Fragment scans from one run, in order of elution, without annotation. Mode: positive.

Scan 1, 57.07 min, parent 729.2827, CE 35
MZ = 301.259, 419.290, 420.288, 581.291, 599.170, 611.235, 711.316
rel. int. = 50, 999, 236, 110, 81, 78, 43

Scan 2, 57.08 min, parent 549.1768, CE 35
MZ = 301.144, 323.306, 343.273, 387.280, 395.224, 487.081, 499.258, 501.360, 503.339, 513.233, 517.041, 519.307, 530.564, 531.194, 540.015
rel. int. = 58, 53, 55, 72, 65, 45, 74, 58, 62, 217, 83, 42, 98, 999, 58

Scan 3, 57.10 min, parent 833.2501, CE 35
MZ = 271.075, 433.109, 519.156, 585.250
rel. int. = 711, 88, 999, 75

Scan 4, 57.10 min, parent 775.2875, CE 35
MZ = 595.266, 609.258, 613.398, 627.291, 638.414, 639.263, 645.251, 699.343, 721.274, 725.272, 739.345, 742.093, 743.314, 756.721, 757.357
rel. int. = 102, 47, 48, 193, 53, 264, 230, 45, 48, 334, 83, 105, 999, 149, 216

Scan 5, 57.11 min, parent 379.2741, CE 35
MZ = 307.212, 343.284, 361.348
rel. int. = 999, 44, 264

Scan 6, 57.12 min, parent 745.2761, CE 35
MZ = 579.379, 597.286, 598.300, 615.291, 616.342, 669.362, 709.241, 727.298, 728.326
rel. int. = 64, 486, 130, 489, 115, 74, 74, 999, 297

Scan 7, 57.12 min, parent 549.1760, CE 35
MZ = 301.304, 343.138, 387.162, 395.138, 499.179, 513.196, 531.180
rel. int. = 51, 67, 69, 45, 47, 183, 999

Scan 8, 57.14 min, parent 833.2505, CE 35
MZ = 271.146, 433.190, 519.137, 585.225
rel. int. = 643, 85, 999, 58

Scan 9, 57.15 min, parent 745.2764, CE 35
MZ = 449.313, 511.197, 579.302, 596.392, 597.304, 614.245, 615.291, 669.422, 709.321, 726.246, 727.269
rel. int. = 41, 46, 100, 99, 586, 110, 740, 131, 118, 243, 999

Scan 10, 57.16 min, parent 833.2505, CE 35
MZ = 271.087, 272.168, 433.101, 519.142, 520.112, 585.262, 703.323
rel. int. = 684, 60, 93, 999, 152, 46, 56

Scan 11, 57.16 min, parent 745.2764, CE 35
MZ = 467.187, 511.356, 579.296, 597.301, 598.374, 615.267, 616.312, 669.345, 709.283, 710.318, 727.273, 728.280
rel. int. = 42, 41, 97, 541, 149, 851, 221, 137, 154, 43, 999, 297

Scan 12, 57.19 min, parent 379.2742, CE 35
MZ = 307.324, 343.306, 361.290
rel. int. = 999, 52, 300

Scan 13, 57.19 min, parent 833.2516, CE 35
MZ = 271.171, 433.174, 519.157, 585.355, 703.224, 815.280
rel. int. = 637, 84, 999, 58, 42, 44

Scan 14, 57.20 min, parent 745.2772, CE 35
MZ = 449.307, 467.258, 493.172, 511.350, 579.322, 596.538, 597.314, 614.252, 615.292, 651.309, 669.361, 709.395, 726.431, 727.312
rel. int. = 46, 58, 50, 55, 156, 126, 534, 154, 999, 46, 160, 160, 309, 842

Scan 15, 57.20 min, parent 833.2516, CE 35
MZ = 271.122, 272.191, 433.158, 519.142, 520.221, 585.294, 703.210
rel. int. = 678, 72, 76, 999, 169, 56, 48

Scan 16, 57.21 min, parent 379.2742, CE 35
MZ = 307.274, 308.269, 343.302, 361.322, 362.336
rel. int. = 999, 368, 45, 266, 124

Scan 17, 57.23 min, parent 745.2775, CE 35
MZ = 449.199, 467.334, 511.354, 579.394, 596.440, 597.313, 614.502, 615.288, 669.437, 709.403, 726.303, 727.277
rel. int. = 48, 68, 41, 142, 138, 505, 239, 999, 201, 148, 301, 810

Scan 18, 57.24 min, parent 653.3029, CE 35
MZ = 271.112, 272.184, 273.116, 474.072, 519.166, 520.293, 521.284, 522.250, 567.252, 577.164, 634.630, 635.400
rel. int. = 525, 421, 172, 41, 52, 146, 501, 76, 40, 58, 150, 999

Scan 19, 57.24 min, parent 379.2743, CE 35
MZ = 307.270, 308.288, 343.297, 361.314, 362.335
rel. int. = 999, 388, 42, 250, 140

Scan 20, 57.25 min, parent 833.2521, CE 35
MZ = 271.084, 272.117, 433.143, 519.128, 520.192, 585.225, 703.288
rel. int. = 630, 93, 77, 999, 207, 86, 57

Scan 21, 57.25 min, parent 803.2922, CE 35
MZ = 275.148, 347.213, 381.200, 455.324, 493.163, 511.278, 561.338, 578.546, 579.348, 626.761, 627.438, 637.507, 654.392, 655.336, 672.430, 673.340, 709.328, 727.229, 784.300, 785.345
rel. int. = 132, 93, 79, 159, 62, 49, 42, 68, 202, 49, 72, 115, 294, 999, 169, 311, 42, 51, 228, 975

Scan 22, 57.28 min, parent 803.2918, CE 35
MZ = 275.182, 347.286, 381.241, 437.169, 455.279, 549.347, 551.337, 561.324, 579.171, 627.446, 637.371, 654.404, 655.341, 672.231, 673.221, 741.404, 784.342, 785.311
rel. int. = 93, 63, 57, 51, 142, 54, 44, 42, 229, 98, 104, 240, 999, 89, 279, 48, 243, 860

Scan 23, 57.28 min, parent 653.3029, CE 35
MZ = 271.123, 272.166, 273.240, 520.403, 521.177, 522.275, 523.293, 635.324
rel. int. = 223, 315, 169, 129, 274, 92, 86, 999

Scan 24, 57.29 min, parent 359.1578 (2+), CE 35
MZ = 130.937, 285.130, 294.149, 321.114, 327.070, 350.140, 407.403, 439.246, 483.300, 569.410, 586.419, 587.370, 641.390
rel. int. = 413, 245, 230, 593, 338, 621, 75, 98, 110, 42, 190, 999, 49

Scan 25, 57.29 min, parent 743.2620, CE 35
MZ = 433.365, 445.287, 509.340, 573.306, 577.295, 594.542, 595.412, 612.576, 613.366, 666.629, 667.459, 707.373, 724.334, 725.301
rel. int. = 122, 54, 51, 100, 51, 73, 408, 139, 673, 47, 196, 53, 190, 999

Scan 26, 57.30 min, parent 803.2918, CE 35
MZ = 275.178, 347.284, 455.207, 551.335, 579.289, 627.306, 637.391, 655.293, 656.253, 673.178, 785.338, 786.374
rel. int. = 76, 81, 146, 40, 186, 90, 103, 999, 108, 246, 928, 133

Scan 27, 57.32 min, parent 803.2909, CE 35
MZ = 275.159, 347.269, 437.304, 455.297, 551.320, 561.423, 578.487, 579.284, 627.367, 637.216, 654.529, 655.362, 672.235, 673.221, 709.395, 784.339, 785.306
rel. int. = 110, 78, 49, 164, 59, 49, 44, 218, 125, 148, 351, 999, 74, 218, 41, 307, 942

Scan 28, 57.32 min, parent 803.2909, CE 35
MZ = 275.229, 347.331, 455.286, 551.345, 579.334, 627.336, 637.358, 655.314, 656.380, 673.257, 785.334, 786.410
rel. int. = 72, 70, 134, 40, 187, 107, 95, 999, 52, 235, 906, 48

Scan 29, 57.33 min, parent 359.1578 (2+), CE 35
MZ = 130.908, 285.129, 294.090, 321.175, 327.094, 350.147, 407.369, 439.318, 483.324, 586.547, 587.396, 641.423
rel. int. = 456, 231, 205, 575, 377, 612, 72, 96, 119, 224, 999, 50

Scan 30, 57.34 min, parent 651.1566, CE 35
MZ = 271.073, 433.116, 503.361, 519.148, 521.300, 565.225, 575.470
rel. int. = 999, 58, 45, 677, 229, 67, 48

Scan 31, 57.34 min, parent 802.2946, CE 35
MZ = 275.130, 346.213, 454.210, 455.286, 549.397, 578.243, 579.313, 626.394, 636.310, 653.482, 654.340, 655.320, 671.251, 672.302, 740.395, 783.540, 784.368
rel. int. = 109, 89, 95, 97, 47, 182, 105, 99, 98, 195, 999, 256, 118, 228, 42, 319, 999

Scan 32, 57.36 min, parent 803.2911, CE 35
MZ = 275.223, 347.204, 455.262, 579.280, 627.338, 637.341, 655.280, 656.295, 673.193, 785.328, 786.362
rel. int. = 69, 66, 137, 186, 107, 98, 999, 63, 228, 942, 56

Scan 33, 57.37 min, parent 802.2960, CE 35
MZ = 275.158, 346.217, 437.126, 454.222, 455.353, 550.341, 578.289, 579.380, 626.341, 636.381, 653.465, 654.340, 655.385, 671.232, 672.214, 673.241, 783.404, 784.358
rel. int. = 109, 85, 43, 86, 116, 52, 162, 93, 123, 108, 231, 961, 245, 103, 216, 41, 254, 999

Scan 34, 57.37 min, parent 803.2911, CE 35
MZ = 275.281, 276.207, 347.154, 455.302, 456.301, 457.298, 562.353, 579.407, 580.339, 581.382, 628.368, 629.358, 638.400, 639.406, 655.466, 656.345, 657.300, 673.393, 674.236, 675.278, 786.350, 787.354
rel. int. = 62, 57, 92, 75, 122, 82, 55, 56, 202, 122, 79, 59, 126, 58, 234, 998, 668, 65, 197, 143, 999, 931

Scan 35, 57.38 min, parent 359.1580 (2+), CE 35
MZ = 130.945, 285.092, 294.035, 321.163, 327.133, 350.136, 407.272, 439.358, 483.287, 569.445, 586.517, 587.394, 641.392
rel. int. = 439, 230, 221, 670, 384, 648, 87, 98, 108, 47, 221, 999, 50

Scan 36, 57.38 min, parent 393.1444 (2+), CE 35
MZ = 130.987, 200.992, 241.184, 275.194, 277.167, 290.017, 309.096, 319.062, 327.996, 341.080, 355.035, 361.063, 370.039, 375.295, 383.585, 384.293, 509.269, 579.252, 654.269, 655.339, 708.486, 709.331
rel. int. = 130, 50, 80, 151, 48, 70, 50, 175, 999, 186, 564, 190, 78, 213, 353, 804, 90, 95, 79, 219, 79, 164

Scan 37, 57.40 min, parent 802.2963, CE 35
MZ = 275.260, 346.235, 437.218, 454.174, 455.178, 550.351, 577.549, 578.360, 579.334, 626.468, 636.302, 653.431, 654.310, 655.390, 671.241, 672.179, 725.414, 740.448, 783.505, 784.332
rel. int. = 94, 75, 50, 133, 130, 45, 53, 158, 88, 99, 112, 313, 999, 208, 122, 185, 44, 44, 536, 800

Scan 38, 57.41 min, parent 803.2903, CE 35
MZ = 275.295, 276.165, 347.176, 455.286, 456.254, 457.350, 562.379, 579.242, 580.274, 581.266, 628.413, 629.445, 638.326, 639.359, 655.433, 656.361, 657.298, 673.431, 674.251, 675.217, 786.323, 787.342
rel. int. = 88, 42, 100, 70, 123, 94, 52, 71, 197, 120, 90, 84, 102, 70, 252, 936, 697, 53, 217, 139, 999, 946

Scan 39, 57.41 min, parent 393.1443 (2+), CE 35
MZ = 130.993, 241.204, 275.205, 290.180, 309.107, 319.088, 328.074, 328.785, 341.088, 355.036, 361.029, 370.095, 375.315, 379.335, 384.058, 384.836, 509.296, 579.227, 654.229, 655.281, 708.334, 709.301
rel. int. = 113, 76, 119, 42, 57, 158, 861, 58, 162, 453, 129, 61, 176, 46, 999, 67, 68, 127, 94, 211, 58, 139

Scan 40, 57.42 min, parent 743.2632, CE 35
MZ = 433.224, 445.195, 509.364, 573.232, 595.250, 612.503, 613.321, 667.438, 724.543, 725.371
rel. int. = 148, 62, 60, 118, 276, 113, 606, 201, 236, 999

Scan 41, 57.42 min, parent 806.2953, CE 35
MZ = 275.179, 347.140, 456.455, 457.272, 581.283, 629.379, 639.409, 655.361, 656.505, 657.333, 658.328, 675.257, 676.280, 787.338, 788.414
rel. int. = 43, 51, 45, 84, 138, 90, 76, 53, 184, 863, 137, 227, 44, 999, 206

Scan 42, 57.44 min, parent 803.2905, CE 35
MZ = 275.151, 276.250, 347.195, 455.427, 456.271, 457.344, 551.291, 579.355, 580.350, 581.281, 628.353, 629.379, 638.384, 639.391, 655.431, 656.424, 657.333, 674.319, 675.376, 786.309, 787.343
rel. int. = 65, 52, 69, 56, 87, 100, 50, 46, 135, 150, 79, 96, 79, 71, 195, 755, 736, 186, 153, 723, 999

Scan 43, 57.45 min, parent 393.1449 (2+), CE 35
MZ = 130.933, 241.207, 275.197, 290.042, 309.223, 318.593, 319.275, 328.067, 328.789, 341.076, 355.032, 360.937, 375.370, 383.634, 384.262, 384.862, 509.423, 579.286, 654.328, 655.322, 708.330, 709.334
rel. int. = 141, 88, 134, 89, 71, 80, 122, 999, 80, 175, 481, 152, 179, 444, 807, 134, 81, 130, 106, 282, 82, 169

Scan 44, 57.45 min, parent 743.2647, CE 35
MZ = 433.307, 573.328, 595.381, 612.803, 613.443, 667.258, 724.456, 725.352
rel. int. = 116, 68, 192, 195, 395, 173, 201, 999

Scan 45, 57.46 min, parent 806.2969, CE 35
MZ = 275.202, 347.122, 457.268, 551.403, 563.360, 581.301, 629.358, 639.320, 655.318, 656.488, 657.323, 658.355, 675.223, 787.339, 788.305
rel. int. = 46, 59, 93, 42, 41, 172, 91, 99, 59, 168, 924, 136, 234, 999, 179

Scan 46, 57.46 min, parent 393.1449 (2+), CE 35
MZ = 130.975, 241.206, 275.212, 290.180, 319.235, 328.263, 332.237, 341.328, 346.345, 355.256, 361.176, 370.122, 375.334, 376.347, 384.285, 509.262, 579.183, 637.316, 655.315, 656.313, 709.279, 710.410
rel. int. = 153, 66, 124, 56, 168, 998, 58, 182, 48, 606, 120, 79, 121, 48, 999, 63, 112, 47, 271, 90, 213, 59

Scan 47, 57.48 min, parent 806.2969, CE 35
MZ = 347.247, 457.352, 563.302, 581.297, 629.358, 639.323, 655.312, 656.451, 657.336, 658.299, 674.572, 675.250, 711.310, 787.304, 788.363
rel. int. = 59, 93, 41, 176, 92, 94, 71, 186, 909, 194, 67, 190, 42, 999, 272

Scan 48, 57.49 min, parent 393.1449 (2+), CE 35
MZ = 130.977, 241.165, 275.202, 319.110, 328.166, 328.790, 332.344, 341.263, 346.397, 355.278, 361.402, 370.303, 375.316, 384.277, 509.198, 579.277, 637.349, 654.504, 655.331, 656.293, 709.299, 710.290
rel. int. = 146, 80, 89, 109, 822, 155, 54, 192, 52, 579, 130, 78, 91, 999, 58, 98, 52, 55, 221, 73, 195, 62

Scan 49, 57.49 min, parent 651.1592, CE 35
MZ = 271.129, 433.024, 503.386, 519.180, 521.160, 565.189, 575.272, 633.433
rel. int. = 999, 42, 47, 589, 235, 64, 72, 44

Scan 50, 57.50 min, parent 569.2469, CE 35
MZ = 389.366, 421.309, 439.226, 475.302, 493.476, 495.115, 507.337, 550.385, 551.420
rel. int. = 152, 75, 68, 56, 42, 58, 119, 121, 999

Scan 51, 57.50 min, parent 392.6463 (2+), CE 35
MZ = 130.903, 148.988, 241.223, 275.261, 290.207, 309.300, 319.044, 327.763, 328.382, 341.129, 354.653, 355.266, 360.511, 361.319, 375.308, 383.985, 578.734, 579.502, 637.398, 654.268, 655.312, 709.383
rel. int. = 122, 54, 61, 100, 54, 56, 111, 379, 444, 166, 76, 201, 61, 77, 262, 999, 52, 77, 59, 65, 227, 144

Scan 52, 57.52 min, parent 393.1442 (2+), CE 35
MZ = 130.902, 241.161, 275.144, 290.277, 319.082, 328.190, 328.889, 332.225, 341.247, 346.227, 355.153, 355.818, 361.246, 370.102, 375.200, 384.129, 384.789, 509.264, 579.236, 655.188, 656.264, 709.307
rel. int. = 146, 63, 122, 76, 162, 972, 187, 77, 216, 82, 722, 101, 185, 64, 118, 999, 303, 81, 131, 319, 96, 250

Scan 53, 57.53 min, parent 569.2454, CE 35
MZ = 389.331, 421.373, 493.310, 507.453, 551.235
rel. int. = 90, 64, 48, 85, 999

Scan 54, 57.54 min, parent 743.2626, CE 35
MZ = 595.282, 613.312, 614.411, 667.333, 725.361, 726.310
rel. int. = 91, 227, 57, 42, 999, 124

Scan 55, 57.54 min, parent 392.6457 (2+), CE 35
MZ = 130.828, 149.009, 241.189, 275.283, 277.146, 309.188, 318.528, 319.334, 327.082, 328.082, 341.226, 346.334, 355.094, 361.152, 370.193, 375.389, 384.027, 509.387, 579.343, 654.411, 655.353, 709.375
rel. int. = 123, 86, 71, 138, 54, 54, 63, 109, 80, 585, 67, 61, 333, 168, 64, 126, 999, 85, 90, 94, 229, 166

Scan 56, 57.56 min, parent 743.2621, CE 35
MZ = 573.267, 595.275, 613.285, 614.264, 667.245, 725.309, 726.323
rel. int. = 44, 90, 203, 68, 56, 999, 102

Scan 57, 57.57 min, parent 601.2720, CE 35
MZ = 259.208, 277.261, 291.216, 311.078, 323.192, 367.228, 420.772, 421.426, 439.273, 453.340, 471.229, 525.304, 551.418, 565.357, 569.271, 583.322
rel. int. = 124, 70, 580, 80, 112, 103, 72, 114, 138, 982, 999, 218, 186, 53, 263, 995

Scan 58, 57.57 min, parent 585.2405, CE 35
MZ = 263.223, 277.188, 291.287, 309.158, 343.335, 373.233, 381.261, 393.349, 419.458, 437.209, 443.281, 454.332, 455.241, 508.707, 509.397, 511.357, 535.371, 549.393, 552.397, 553.405, 566.490, 567.447
rel. int. = 129, 138, 47, 205, 58, 48, 51, 178, 61, 589, 53, 54, 376, 55, 177, 82, 129, 58, 59, 219, 408, 999

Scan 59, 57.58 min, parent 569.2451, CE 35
MZ = 389.354, 403.340, 421.349, 439.294, 493.329, 495.057, 507.423, 550.304, 551.327
rel. int. = 212, 42, 109, 74, 47, 52, 76, 124, 999

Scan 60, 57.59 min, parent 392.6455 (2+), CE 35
MZ = 130.936, 149.015, 275.139, 309.232, 319.245, 327.997, 341.018, 354.668, 355.288, 360.997, 364.348, 374.173, 375.345, 383.971, 455.375, 509.377, 578.679, 579.411, 654.289, 655.314, 708.312, 709.375
rel. int. = 113, 115, 130, 54, 91, 698, 120, 116, 175, 92, 63, 51, 222, 999, 50, 66, 71, 83, 134, 172, 49, 132

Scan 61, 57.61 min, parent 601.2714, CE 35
MZ = 259.188, 291.225, 311.196, 323.260, 367.189, 421.396, 429.284, 439.254, 452.421, 453.269, 471.276, 525.431, 551.342, 569.269, 582.440, 583.317
rel. int. = 88, 427, 60, 79, 173, 158, 52, 135, 94, 999, 933, 149, 133, 233, 88, 667

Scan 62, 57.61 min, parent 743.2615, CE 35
MZ = 433.313, 573.281, 595.309, 613.300, 614.396, 667.312, 725.324, 726.266
rel. int. = 48, 54, 74, 255, 75, 69, 999, 75

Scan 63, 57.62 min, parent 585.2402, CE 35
MZ = 263.108, 276.317, 277.084, 291.213, 309.266, 343.398, 373.265, 381.327, 393.292, 419.115, 436.656, 437.274, 443.273, 454.755, 455.426, 491.359, 509.294, 511.212, 535.362, 553.393, 566.337, 567.353
rel. int. = 157, 53, 174, 68, 250, 57, 100, 90, 99, 91, 82, 607, 58, 158, 304, 63, 188, 95, 94, 235, 249, 999

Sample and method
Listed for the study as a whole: Petroselinum crispum, blank sample
Acquired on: LTQ-FT (Thermo Fisher Scientific)
Run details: treatment: cultivation shelf grown, 15N labeled; organism: Petroselinum crispum; tissue: root; cultivar: Paramount
Project: LC-MS analysis of parsley
